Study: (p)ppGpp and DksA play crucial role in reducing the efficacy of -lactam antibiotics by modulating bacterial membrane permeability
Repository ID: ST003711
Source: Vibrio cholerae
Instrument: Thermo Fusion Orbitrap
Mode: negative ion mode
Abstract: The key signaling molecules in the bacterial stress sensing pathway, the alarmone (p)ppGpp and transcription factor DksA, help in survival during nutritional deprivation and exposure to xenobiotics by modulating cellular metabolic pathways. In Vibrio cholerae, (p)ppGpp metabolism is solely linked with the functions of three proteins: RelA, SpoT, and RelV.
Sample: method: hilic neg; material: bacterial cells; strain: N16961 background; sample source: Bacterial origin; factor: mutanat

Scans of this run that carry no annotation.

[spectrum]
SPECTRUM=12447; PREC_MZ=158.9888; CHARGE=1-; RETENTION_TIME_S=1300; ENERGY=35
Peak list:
59.0135, 1000; 60.0168, 30; 60.9926, 37; 61.0176, 43

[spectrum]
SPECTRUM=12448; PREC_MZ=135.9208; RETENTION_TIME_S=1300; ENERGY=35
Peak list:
51.1006, 95; 53.2475, 110; 55.9238, 90; 61.9880, 1000; 75.1796, 92
75.9744, 94; 90.8219, 97; 92.2860, 96; 99.2153, 95; 106.8398, 106
107.7615, 89

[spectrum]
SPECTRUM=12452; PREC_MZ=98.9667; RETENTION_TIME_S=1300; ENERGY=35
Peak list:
55.4157, 286; 57.1876, 260; 58.7980, 261; 60.9926, 1000; 66.0996, 316
78.7038, 275; 91.6502, 315; 96.4431, 316

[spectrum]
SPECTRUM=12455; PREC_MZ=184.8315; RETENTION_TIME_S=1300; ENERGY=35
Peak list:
53.2464, 409; 57.5866, 406; 66.2292, 438; 72.7700, 530; 77.3064, 414
110.8987, 601; 131.6969, 445; 142.2967, 502; 143.6525, 454; 173.5537, 1000

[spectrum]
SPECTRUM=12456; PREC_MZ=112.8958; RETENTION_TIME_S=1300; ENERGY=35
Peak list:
58.2302, 583; 59.2149, 626; 59.4576, 573; 60.3395, 570; 65.2580, 543
68.9953, 1000; 73.8836, 595; 89.4375, 633; 99.1017, 550; 109.2896, 555

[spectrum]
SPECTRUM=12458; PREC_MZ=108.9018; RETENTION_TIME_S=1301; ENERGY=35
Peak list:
51.7226, 758; 54.4620, 800; 58.6171, 729; 68.3499, 1000; 71.6712, 812
73.6057, 813; 75.1173, 750; 75.2878, 664; 80.1009, 623; 100.2259, 802
103.7179, 702; 106.2059, 856

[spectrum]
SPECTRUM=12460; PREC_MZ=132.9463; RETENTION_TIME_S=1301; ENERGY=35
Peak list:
54.5108, 230; 55.4523, 244; 59.0133, 1000; 63.2535, 242; 64.3902, 258
65.5623, 266; 65.5798, 269; 78.2518, 306; 80.9691, 266

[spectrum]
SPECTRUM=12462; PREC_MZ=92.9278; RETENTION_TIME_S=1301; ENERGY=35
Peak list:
59.0133, 1000; 64.4427, 478; 65.0140, 789; 65.1224, 508; 75.4715, 470
75.7404, 456; 83.5551, 496

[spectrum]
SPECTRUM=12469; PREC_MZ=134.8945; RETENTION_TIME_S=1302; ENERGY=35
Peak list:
55.0222, 370; 59.0134, 1000; 69.0357, 370; 99.9254, 484; 107.0497, 568
134.8939, 794

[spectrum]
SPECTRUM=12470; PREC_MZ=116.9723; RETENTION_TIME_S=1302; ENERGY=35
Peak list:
53.2229, 308; 59.0133, 1000; 62.3843, 292; 64.8449, 267; 69.1931, 312
79.4504, 280; 97.5730, 276; 97.6143, 271; 99.9251, 750

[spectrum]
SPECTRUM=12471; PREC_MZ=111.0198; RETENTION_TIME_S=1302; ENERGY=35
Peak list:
60.4585, 946; 77.6140, 1000; 100.1865, 940

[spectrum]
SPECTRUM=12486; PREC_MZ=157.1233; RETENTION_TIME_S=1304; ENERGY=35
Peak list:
59.0135, 1000

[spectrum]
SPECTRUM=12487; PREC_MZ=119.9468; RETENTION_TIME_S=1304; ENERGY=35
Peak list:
59.0135, 1000; 60.0168, 71

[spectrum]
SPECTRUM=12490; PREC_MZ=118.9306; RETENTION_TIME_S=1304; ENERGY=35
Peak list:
59.0135, 1000

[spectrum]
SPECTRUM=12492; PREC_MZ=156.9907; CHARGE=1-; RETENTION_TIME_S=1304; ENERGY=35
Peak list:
59.0135, 1000

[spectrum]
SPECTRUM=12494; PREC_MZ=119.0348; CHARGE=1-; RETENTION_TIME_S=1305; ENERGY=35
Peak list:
59.0135, 1000

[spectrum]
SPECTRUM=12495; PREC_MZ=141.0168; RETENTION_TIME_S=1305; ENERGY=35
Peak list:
59.0135, 1000

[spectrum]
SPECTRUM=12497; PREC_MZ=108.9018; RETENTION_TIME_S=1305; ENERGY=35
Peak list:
51.1399, 893; 53.4967, 895; 65.1193, 838; 68.4208, 807; 73.8118, 932
75.1048, 880; 84.0581, 1000; 102.7864, 989

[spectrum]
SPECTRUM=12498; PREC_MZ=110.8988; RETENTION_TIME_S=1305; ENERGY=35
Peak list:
60.0639, 967; 72.0934, 849; 75.0053, 899; 76.8897, 1000

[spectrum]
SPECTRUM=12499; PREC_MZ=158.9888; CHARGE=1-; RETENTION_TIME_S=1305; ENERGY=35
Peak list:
59.0135, 1000; 60.0167, 28; 61.0176, 50

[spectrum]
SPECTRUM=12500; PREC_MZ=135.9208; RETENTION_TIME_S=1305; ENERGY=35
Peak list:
57.8449, 128; 58.5876, 149; 61.9880, 1000; 62.0997, 135; 63.1161, 141
68.2506, 147; 69.1788, 119; 72.5758, 133; 72.9171, 144; 74.8863, 128
81.2988, 143; 104.6360, 139; 124.2503, 152; 125.2143, 175

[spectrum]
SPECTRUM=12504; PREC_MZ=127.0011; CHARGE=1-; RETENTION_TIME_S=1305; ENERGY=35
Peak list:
53.4282, 122; 59.0135, 1000; 66.0926, 142; 70.5679, 144; 75.8751, 136
88.5755, 137; 106.7587, 134; 116.1778, 126

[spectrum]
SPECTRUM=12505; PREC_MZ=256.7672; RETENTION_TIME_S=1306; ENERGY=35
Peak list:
59.0135, 830; 108.9016, 1000; 205.0469, 125; 208.0089, 163; 239.2604, 139

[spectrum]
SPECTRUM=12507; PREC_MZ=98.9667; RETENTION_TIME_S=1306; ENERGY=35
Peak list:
60.9926, 1000; 75.9595, 405; 76.0611, 469; 77.0284, 421

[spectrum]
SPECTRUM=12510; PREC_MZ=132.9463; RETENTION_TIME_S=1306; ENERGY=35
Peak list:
50.2783, 222; 51.6904, 222; 59.0134, 1000; 61.1431, 205; 61.6730, 232
101.6540, 255; 108.5360, 249

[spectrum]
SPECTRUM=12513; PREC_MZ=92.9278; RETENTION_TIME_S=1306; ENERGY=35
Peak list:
59.0134, 832; 59.2609, 779; 60.2525, 739; 64.6620, 715; 65.0140, 1000
77.3278, 785; 82.0117, 742

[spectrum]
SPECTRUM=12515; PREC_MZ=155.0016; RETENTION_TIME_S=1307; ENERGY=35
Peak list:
59.0135, 1000; 76.9695, 20

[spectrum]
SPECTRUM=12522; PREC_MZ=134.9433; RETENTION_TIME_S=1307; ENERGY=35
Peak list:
59.0134, 1000; 65.9438, 676; 68.8833, 679; 107.0498, 961

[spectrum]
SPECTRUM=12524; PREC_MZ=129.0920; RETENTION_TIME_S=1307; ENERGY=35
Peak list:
56.5702, 819; 78.2339, 969; 83.4550, 1000

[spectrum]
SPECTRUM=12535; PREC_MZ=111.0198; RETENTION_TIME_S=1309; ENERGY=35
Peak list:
60.1817, 996; 63.8932, 1000; 67.3940, 938; 73.9413, 909; 74.3146, 955

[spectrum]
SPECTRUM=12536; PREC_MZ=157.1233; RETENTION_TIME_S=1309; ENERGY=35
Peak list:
59.0135, 1000

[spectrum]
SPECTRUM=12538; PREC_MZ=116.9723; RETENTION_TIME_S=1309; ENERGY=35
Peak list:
59.0133, 1000; 76.0808, 270; 87.0418, 292; 96.0480, 304; 99.9252, 816
107.0407, 287

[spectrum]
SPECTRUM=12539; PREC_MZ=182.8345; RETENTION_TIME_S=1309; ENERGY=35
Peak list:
66.0877, 277; 73.0536, 259; 106.1252, 269; 108.9014, 1000; 118.9997, 269
133.0817, 251; 153.8276, 291

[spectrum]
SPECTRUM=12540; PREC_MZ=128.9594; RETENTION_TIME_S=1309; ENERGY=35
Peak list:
51.6896, 776; 71.4682, 817; 72.2006, 711; 106.2310, 684; 109.2659, 1000

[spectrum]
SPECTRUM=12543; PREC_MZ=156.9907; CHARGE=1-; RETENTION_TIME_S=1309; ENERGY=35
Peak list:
59.0135, 1000

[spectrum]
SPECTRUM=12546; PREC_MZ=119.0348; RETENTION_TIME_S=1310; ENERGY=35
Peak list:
59.0135, 1000

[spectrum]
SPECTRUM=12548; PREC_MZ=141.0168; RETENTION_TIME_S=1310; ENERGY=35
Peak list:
59.0135, 1000

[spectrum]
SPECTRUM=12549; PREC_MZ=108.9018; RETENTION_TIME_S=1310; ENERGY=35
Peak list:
55.5823, 1000; 101.9483, 751; 107.0770, 917

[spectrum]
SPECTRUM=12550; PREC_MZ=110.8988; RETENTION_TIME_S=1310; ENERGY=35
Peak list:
61.0239, 1000; 74.1910, 878

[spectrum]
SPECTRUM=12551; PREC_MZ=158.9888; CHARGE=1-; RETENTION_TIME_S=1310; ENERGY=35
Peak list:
59.0135, 1000; 60.0168, 35; 60.9927, 24; 61.0176, 50

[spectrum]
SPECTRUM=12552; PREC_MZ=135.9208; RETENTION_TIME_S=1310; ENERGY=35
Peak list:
61.9880, 1000; 65.0936, 139; 90.0049, 110; 96.9840, 117

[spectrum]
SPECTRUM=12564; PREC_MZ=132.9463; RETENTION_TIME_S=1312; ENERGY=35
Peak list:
55.7379, 352; 59.0134, 1000; 69.0550, 322; 74.2612, 319; 77.0916, 320
123.5002, 351

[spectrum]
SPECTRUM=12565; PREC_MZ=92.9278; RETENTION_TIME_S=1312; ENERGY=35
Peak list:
52.3638, 387; 58.2914, 436; 59.0012, 421; 59.0134, 746; 63.5897, 394
65.0141, 1000

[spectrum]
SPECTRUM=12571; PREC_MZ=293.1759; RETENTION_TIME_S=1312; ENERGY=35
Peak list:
220.1462, 596; 221.1541, 1000; 221.2402, 155; 236.1051, 550; 293.1781, 146

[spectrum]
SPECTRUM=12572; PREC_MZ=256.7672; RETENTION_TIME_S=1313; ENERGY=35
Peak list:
59.0135, 961; 65.0759, 145; 88.9875, 130; 89.9388, 158; 108.9014, 1000
136.1006, 173; 202.0947, 139

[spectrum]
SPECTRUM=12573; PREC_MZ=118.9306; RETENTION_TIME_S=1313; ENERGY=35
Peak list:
59.0135, 1000

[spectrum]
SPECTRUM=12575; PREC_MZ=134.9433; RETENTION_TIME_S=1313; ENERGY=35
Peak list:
59.0134, 1000; 68.1010, 445; 107.0497, 495

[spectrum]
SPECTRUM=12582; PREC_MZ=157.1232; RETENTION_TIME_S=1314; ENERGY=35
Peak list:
59.0135, 1000

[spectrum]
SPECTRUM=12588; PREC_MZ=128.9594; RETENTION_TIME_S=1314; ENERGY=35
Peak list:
61.9645, 971; 65.4568, 802; 70.4127, 821; 72.3157, 801; 74.6226, 848
95.7806, 1000; 107.8143, 943; 121.0196, 886

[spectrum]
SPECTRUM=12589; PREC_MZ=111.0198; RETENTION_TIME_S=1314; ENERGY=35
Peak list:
50.4211, 725; 61.1435, 942; 81.3512, 777; 83.5187, 759; 83.9169, 750
89.4108, 726; 111.0194, 1000

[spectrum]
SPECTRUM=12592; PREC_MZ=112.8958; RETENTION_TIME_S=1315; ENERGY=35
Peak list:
55.3434, 839; 68.4129, 814; 68.9952, 1000; 69.4977, 879; 73.8809, 893
76.1360, 794

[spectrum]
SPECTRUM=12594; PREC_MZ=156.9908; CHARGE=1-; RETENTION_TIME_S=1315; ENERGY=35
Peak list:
59.0135, 1000

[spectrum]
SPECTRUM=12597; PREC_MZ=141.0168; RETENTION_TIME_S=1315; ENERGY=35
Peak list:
59.0135, 1000

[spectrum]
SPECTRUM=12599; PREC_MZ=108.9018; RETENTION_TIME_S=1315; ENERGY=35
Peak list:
51.7947, 1000; 52.5608, 857; 56.9994, 819; 63.1413, 868; 68.5440, 973
104.0349, 926

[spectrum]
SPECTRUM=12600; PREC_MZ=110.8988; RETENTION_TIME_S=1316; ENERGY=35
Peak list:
51.9258, 986; 56.9738, 1000; 83.1124, 803; 84.0456, 970

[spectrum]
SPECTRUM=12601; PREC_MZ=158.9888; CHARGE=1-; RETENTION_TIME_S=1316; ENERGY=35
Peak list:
59.0135, 1000; 60.0167, 22; 60.9927, 25; 61.0176, 59

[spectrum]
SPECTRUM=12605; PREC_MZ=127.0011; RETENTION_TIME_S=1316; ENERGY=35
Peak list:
53.3616, 148; 56.4583, 124; 59.0135, 1000; 71.6589, 142; 91.7503, 146
100.2872, 131; 102.0081, 133; 121.7505, 124

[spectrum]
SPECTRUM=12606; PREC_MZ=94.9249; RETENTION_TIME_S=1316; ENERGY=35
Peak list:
68.8928, 294; 76.9695, 1000; 89.0625, 329

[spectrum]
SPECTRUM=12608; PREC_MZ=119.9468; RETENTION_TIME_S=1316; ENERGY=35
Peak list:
59.0135, 1000; 60.0168, 68

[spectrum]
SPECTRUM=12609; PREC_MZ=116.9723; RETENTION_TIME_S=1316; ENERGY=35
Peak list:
59.0133, 1000; 59.0396, 373; 99.9255, 809; 104.9528, 349
